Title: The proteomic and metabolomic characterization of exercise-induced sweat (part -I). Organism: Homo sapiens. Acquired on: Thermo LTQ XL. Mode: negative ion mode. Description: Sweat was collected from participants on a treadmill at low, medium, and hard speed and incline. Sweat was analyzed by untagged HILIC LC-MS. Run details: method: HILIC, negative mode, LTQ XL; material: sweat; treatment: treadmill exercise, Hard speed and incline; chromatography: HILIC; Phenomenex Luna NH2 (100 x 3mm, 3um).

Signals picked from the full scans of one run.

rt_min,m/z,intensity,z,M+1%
10.71,178.950,4.2e4,-,-
10.72,176.959,3.0e4,-,-
10.73,135.031,3.9e4,-,-
10.75,129.057,2.0e4,-,-
10.76,120.057,2.3e4,-,-
10.77,114.020,2.3e4,-,-
10.78,135.031,3.1e4,-,-
10.79,242.943,2.5e4,-,-
10.81,114.020,2.3e4,-,-
10.81,120.057,2.3e4,-,-
10.83,186.812,2.7e4,-,-
10.86,111.020,2.1e4,-,-
10.87,145.053,2.4e4,-,-
10.87,242.944,2.9e4,-,-
10.88,304.915,3.3e4,-,-
10.92,120.057,2.0e4,-,-
10.92,186.800,2.0e4,-,-
10.94,114.020,2.6e4,-,-
10.96,107.026,4.0e4,-,-
10.96,111.021,2.7e4,-,-
10.96,178.949,2.1e4,-,-
10.96,125.036,2.1e4,-,-
11.02,104.036,3.6e4,-,-
11.02,122.037,2.1e4,-,-
11.02,111.021,2.0e4,-,-
11.07,129.056,2.2e4,-,-
11.07,114.020,2.5e4,-,-
11.11,186.809,2.2e4,-,-
11.14,135.030,3.5e4,-,-
11.16,114.020,3.2e4,-,-
11.16,134.037,3.0e4,-,-
11.16,111.021,1.9e4,-,-
11.19,129.056,2.0e4,-,-
11.22,136.052,4.9e4,-,-
11.22,122.037,2.8e4,-,-
11.23,114.020,2.9e4,-,-
11.23,145.053,2.1e4,-,-
11.24,120.057,2.5e4,-,-
11.29,104.036,3.5e4,-,-
11.31,135.031,2.6e4,-,-
11.32,111.021,2.8e4,-,-
11.32,122.037,2.8e4,-,-
11.32,120.057,2.7e4,-,-
11.32,106.042,6.4e5,-,-
11.32,109.041,5.5e4,-,-
11.32,134.037,2.9e4,-,-
11.35,118.051,1.9e4,-,-
11.36,129.056,2.4e4,-,-
11.36,186.799,2.0e4,-,-
11.40,135.030,3.1e4,-,-
11.41,111.020,2.3e4,-,-
11.43,145.052,2.1e4,-,-
11.47,186.815,2.2e4,-,-
11.49,135.030,3.4e4,-,-
11.52,111.020,2.3e4,-,-
11.53,122.037,2.3e4,-,-
11.56,186.811,2.0e4,-,-
11.57,145.052,2.3e4,-,-
11.60,186.789,2.1e4,-,-
11.60,107.045,3.6e4,-,-
11.63,120.057,2.3e4,-,-
11.65,134.037,2.2e4,-,-
11.66,122.037,2.3e4,-,-
11.66,145.052,2.0e4,-,-
11.70,114.020,2.1e4,-,-
11.71,134.037,2.7e4,-,-
11.71,128.960,6.3e4,-,-
11.74,104.036,3.6e4,-,-
11.76,186.816,2.2e4,-,-
11.77,114.020,1.9e4,-,-
11.79,134.037,2.5e4,-,-
11.81,129.056,2.2e4,-,-
11.83,186.814,2.1e4,-,-
11.86,135.030,3.7e4,-,-
11.86,186.798,2.2e4,-,-
11.88,129.056,2.0e4,-,-
11.89,140.987,2.1e4,-,-
11.92,121.030,4.1e4,-,-
11.92,186.813,2.1e4,-,-
11.92,107.026,2.3e4,-,-
11.93,107.045,2.2e4,-,-
11.99,107.025,2.9e4,-,-
12.01,104.036,3.0e4,-,-
12.12,129.056,2.5e4,-,-
12.15,104.036,4.0e4,-,-
12.15,186.820,1.9e4,-,-
12.16,186.803,2.1e4,-,-
12.22,100.961,2.2e4,-,-
12.27,186.817,2.0e4,-,-
12.29,104.036,2.8e4,-,-
12.33,186.812,2.2e4,-,-
12.35,118.052,2.1e4,-,-
12.46,140.987,2.2e4,-,-
12.53,104.036,2.3e4,-,-
12.59,140.987,2.3e4,-,-
12.64,186.817,2.1e4,-,-
12.67,104.036,2.3e4,-,-
12.72,186.809,2.6e4,-,-
12.75,140.987,2.6e4,-,-
12.79,104.036,3.2e4,-,-
12.87,140.986,2.4e4,-,-
12.88,186.810,2.4e4,-,-
12.89,128.960,2.3e4,-,-
12.91,104.036,2.2e4,-,-
12.94,186.806,3.7e4,-,-
12.96,104.036,3.3e4,-,-
13.03,140.986,2.9e4,-,-
13.09,186.808,2.4e4,-,-
13.14,140.987,2.7e4,-,-
13.15,186.797,2.3e4,-,-
13.18,135.030,6.5e4,-,-
13.24,104.036,2.2e4,-,-
13.27,137.010,2.3e4,-,-
13.35,140.987,2.2e4,-,-
13.36,186.806,2.5e4,-,-
13.38,104.036,2.2e4,-,-
13.41,128.960,3.0e4,-,-
13.41,100.961,6.4e4,-,-
13.41,186.797,2.4e4,-,-
13.51,104.036,2.6e4,-,-
13.57,128.960,2.7e4,-,-
13.61,257.070,3.1e4,-,-
13.62,186.811,2.5e4,-,-
13.62,115.040,2.1e4,-,-
13.63,186.795,2.5e4,-,-
13.63,104.036,2.2e4,-,-
13.66,166.015,2.1e4,-,-
13.68,121.030,3.2e4,-,-
13.75,128.960,2.6e4,-,-
13.75,186.803,2.4e4,-,-
13.76,257.070,3.3e4,-,-
13.84,186.797,2.7e4,-,-
13.86,257.069,3.2e4,-,-
13.88,140.987,3.9e4,-,-
13.92,121.030,2.7e4,-,-
13.96,104.036,3.1e4,-,-
13.99,186.799,3.1e4,-,-
13.99,128.960,3.0e4,-,-
14.01,186.821,2.5e4,-,-
14.01,135.030,4.8e4,-,-
14.08,257.070,3.2e4,-,-
14.09,128.960,3.2e4,-,-
14.10,121.030,3.7e4,-,-
14.15,128.960,3.0e4,-,-
14.24,186.817,2.8e4,-,-
14.24,135.030,4.6e4,-,-
14.26,257.070,3.8e4,-,-
14.33,121.030,3.4e4,-,-
14.33,115.040,2.3e4,-,-
14.34,257.070,4.2e4,-,-
14.34,135.030,4.0e4,-,-
14.37,128.960,2.9e4,-,-
14.38,121.030,2.9e4,-,-
14.42,257.070,3.5e4,-,-
14.46,186.802,3.9e4,-,-
14.49,186.786,2.7e4,-,-
14.51,135.030,4.1e4,-,-
14.52,121.030,2.6e4,-,-
14.53,257.070,3.4e4,-,-
14.54,166.015,2.1e4,-,-
14.58,128.960,2.8e4,-,-
14.65,121.030,3.0e4,-,-
14.70,135.030,4.3e4,-,-
14.70,186.802,2.8e4,-,-
14.70,193.052,2.0e4,-,-
14.74,257.070,4.8e4,-,-
14.75,128.960,2.8e4,-,-
14.77,166.016,2.3e4,-,-
14.79,128.960,3.1e4,-,-
14.82,121.030,2.7e4,-,-
14.89,186.803,3.5e4,-,-
14.91,128.960,3.2e4,-,-
14.93,186.793,2.7e4,-,-
14.94,186.812,3.0e4,-,-
14.98,121.030,3.0e4,-,-
15.06,128.960,3.8e4,-,-
15.12,135.030,4.8e4,-,-
15.16,135.030,3.8e4,-,-
15.16,166.015,2.7e4,-,-
15.19,115.040,2.6e4,-,-
15.21,135.031,4.4e4,-,-
15.22,128.960,3.5e4,-,-
15.23,193.054,2.6e4,-,-
15.28,121.029,2.2e4,-,-
15.31,128.960,4.2e4,-,-
15.35,128.960,3.1e4,-,-
15.35,121.030,2.5e4,-,-
15.40,104.036,2.3e4,-,-
15.46,121.030,2.8e4,-,-
15.51,135.030,4.7e4,-,-
15.51,128.960,4.1e4,-,-
15.53,121.030,2.7e4,-,-
15.53,186.804,2.8e4,-,-
15.56,106.041,2.0e5,-,-
15.57,115.040,2.8e4,-,-
15.61,121.030,3.1e4,-,-
15.74,128.960,3.9e4,-,-
15.77,166.015,2.1e4,-,-
15.81,135.030,4.0e4,-,-
15.82,121.030,3.6e4,-,-
15.82,186.794,3.1e4,-,-
15.91,121.030,2.5e4,-,-
15.92,186.793,3.7e4,-,-
15.95,135.030,3.5e4,-,-
16.02,135.030,3.6e4,-,-
16.03,121.030,3.0e4,-,-
16.08,257.070,4.2e4,-,-
16.10,121.030,3.3e4,-,-
16.10,135.030,3.0e4,-,-
16.20,128.960,3.9e4,-,-
16.24,257.071,4.1e4,-,-
16.25,137.010,2.8e4,-,-
16.27,135.031,3.1e4,-,-
16.31,186.810,4.0e4,-,-
16.37,128.960,4.0e4,-,-
16.39,135.031,3.9e4,-,-
16.39,186.800,2.9e4,-,-
16.46,257.069,4.0e4,-,-
16.47,128.960,4.6e4,-,-
16.48,166.016,3.6e4,-,-
16.49,135.031,3.5e4,-,-
16.50,257.072,4.5e4,-,-
16.51,121.030,2.5e4,-,-
16.52,128.960,3.8e4,-,-
16.56,100.961,4.4e4,-,-
16.58,166.015,2.7e4,-,-
16.60,128.960,4.2e4,-,-
16.60,135.031,2.9e4,-,-
16.68,135.030,2.6e4,-,-
16.73,128.960,3.1e4,-,-
16.73,135.030,3.7e4,-,-
16.74,137.010,2.1e4,-,-
16.78,186.811,3.5e4,-,-
16.83,128.960,3.6e4,-,-
16.85,257.071,4.5e4,-,-
16.86,186.800,3.2e4,-,-
16.91,186.819,3.2e4,-,-
16.92,128.960,4.7e4,-,-
16.94,186.804,2.4e4,-,-
16.96,257.070,4.5e4,-,-
16.99,186.804,3.2e4,-,-
17.03,135.030,2.2e4,-,-
17.04,128.036,2.3e4,-,-
17.08,257.070,3.6e4,-,-
17.09,121.030,3.3e4,-,-
17.10,129.056,3.6e4,-,-
17.11,186.817,3.1e4,-,-
17.12,186.801,3.5e4,-,-
17.14,135.030,2.8e4,-,-
17.23,128.960,4.9e4,-,-
17.29,257.071,3.5e4,-,-
17.31,129.056,3.3e4,-,-
17.31,186.797,2.7e4,-,-
17.32,128.960,4.8e4,-,-
17.34,166.015,2.3e4,-,-
17.38,100.961,5.7e4,-,-
17.39,166.015,2.6e4,-,-
17.40,257.069,2.9e4,-,-
17.44,121.030,2.5e4,-,-
17.47,100.961,3.3e4,-,-
17.48,135.030,3.0e4,-,-
17.51,135.031,2.9e4,-,-
17.52,257.070,3.7e4,-,-
17.60,186.818,3.4e4,-,-
17.61,193.054,2.5e4,-,-
17.62,135.030,3.4e4,-,-
17.65,100.961,4.9e4,-,-
17.66,166.016,2.6e4,-,-
17.70,186.803,3.1e4,-,-
17.70,129.056,3.2e4,-,-
17.72,186.809,3.3e4,-,-
17.77,257.070,4.2e4,-,-
17.84,193.055,2.5e4,-,-
17.85,257.072,3.1e4,-,-
17.90,129.056,2.8e4,-,-
17.91,100.961,3.9e4,-,-
17.93,193.054,3.0e4,-,-
17.93,135.030,2.2e4,-,-
17.93,137.009,3.2e4,-,-
17.95,129.056,3.1e4,-,-
18.02,186.813,2.7e4,-,-
18.07,100.961,3.9e4,-,-
18.10,129.056,3.3e4,-,-
18.11,186.801,3.3e4,-,-
18.17,186.812,2.8e4,-,-
18.26,135.030,2.7e4,-,-
18.27,257.070,3.9e4,-,-
18.30,135.031,2.9e4,-,-
18.34,100.961,3.6e4,-,-
18.36,129.056,3.6e4,-,-
18.45,257.070,3.1e4,-,-
18.51,257.070,4.3e4,-,-
18.52,128.960,4.2e4,-,-
18.55,129.056,3.7e4,-,-
18.56,186.810,3.4e4,-,-
18.59,257.070,4.0e4,-,-
18.64,186.809,3.0e4,-,-
18.73,186.794,2.7e4,-,-
18.75,186.815,2.5e4,-,-
18.75,257.070,3.6e4,-,-
18.79,128.960,3.7e4,-,-
18.80,129.056,2.2e4,-,-
18.82,186.805,3.3e4,-,-
18.86,186.817,2.7e4,-,-
18.92,186.809,3.0e4,-,-
18.93,186.804,3.1e4,-,-
19.00,128.960,4.2e4,-,-
19.01,129.056,3.5e4,-,-
19.07,135.031,2.1e4,-,-
19.08,193.055,2.3e4,-,-
19.09,100.961,3.8e4,-,-
19.09,257.070,4.2e4,-,-
19.14,129.056,3.0e4,-,-
19.18,186.801,2.7e4,-,-
19.20,135.030,2.1e4,-,-
19.21,100.961,4.4e4,-,-
19.31,129.056,3.2e4,-,-
19.35,129.057,3.1e4,-,-
19.42,186.819,2.7e4,-,-
19.45,129.056,2.8e4,-,-
19.53,186.799,2.9e4,-,-
19.58,129.056,3.2e4,-,-
19.64,186.821,3.5e4,-,-
19.69,129.056,2.1e4,-,-
19.75,129.056,3.4e4,-,-
19.82,186.807,2.4e4,-,-
19.85,100.961,3.4e4,-,-
19.88,186.811,3.1e4,-,-
19.92,129.056,2.8e4,-,-
19.98,186.813,3.0e4,-,-
20.00,129.057,2.7e4,-,-
20.00,193.054,2.3e4,-,-
20.05,193.054,2.8e4,-,-
20.06,128.960,4.3e4,-,-
20.11,257.070,5.0e4,-,-
20.13,129.056,3.4e4,-,-
20.22,186.800,2.5e4,-,-
20.23,193.054,2.1e4,-,-
20.29,186.810,3.8e4,-,-
20.31,193.054,2.5e4,-,-
20.44,193.054,2.3e4,-,-
20.45,186.810,2.5e4,-,-
20.49,257.070,4.6e4,-,-
20.50,186.823,2.9e4,-,-
20.52,193.055,2.5e4,-,-
20.54,129.056,3.1e4,-,-
20.66,193.054,2.3e4,-,-
20.67,137.009,2.4e4,-,-
20.68,129.056,2.8e4,-,-
20.71,100.961,3.6e4,-,-
20.73,129.056,2.7e4,-,-
20.78,129.056,2.5e4,-,-
20.82,186.817,3.6e4,-,-
20.86,129.056,2.7e4,-,-
20.90,193.054,2.3e4,-,-
20.91,129.056,2.7e4,-,-
20.98,186.798,3.1e4,-,-
20.98,144.992,2.4e4,-,-
20.98,137.010,2.5e4,-,-
20.98,257.071,4.3e4,-,-
21.00,129.056,2.3e4,-,-
21.01,135.031,2.4e4,-,-
21.02,186.802,3.8e4,-,-
21.05,193.054,3.1e4,-,-
21.06,100.961,3.3e4,-,-
21.06,129.056,2.4e4,-,-
21.13,186.811,3.1e4,-,-
21.19,129.056,2.8e4,-,-
21.20,186.797,2.9e4,-,-
21.21,193.055,2.6e4,-,-
21.26,257.070,4.4e4,-,-
21.27,186.797,3.4e4,-,-
21.31,186.797,3.0e4,-,-
21.38,129.056,2.3e4,-,-
21.41,128.960,4.1e4,-,-
21.42,193.053,2.5e4,-,-
21.47,129.056,2.5e4,-,-
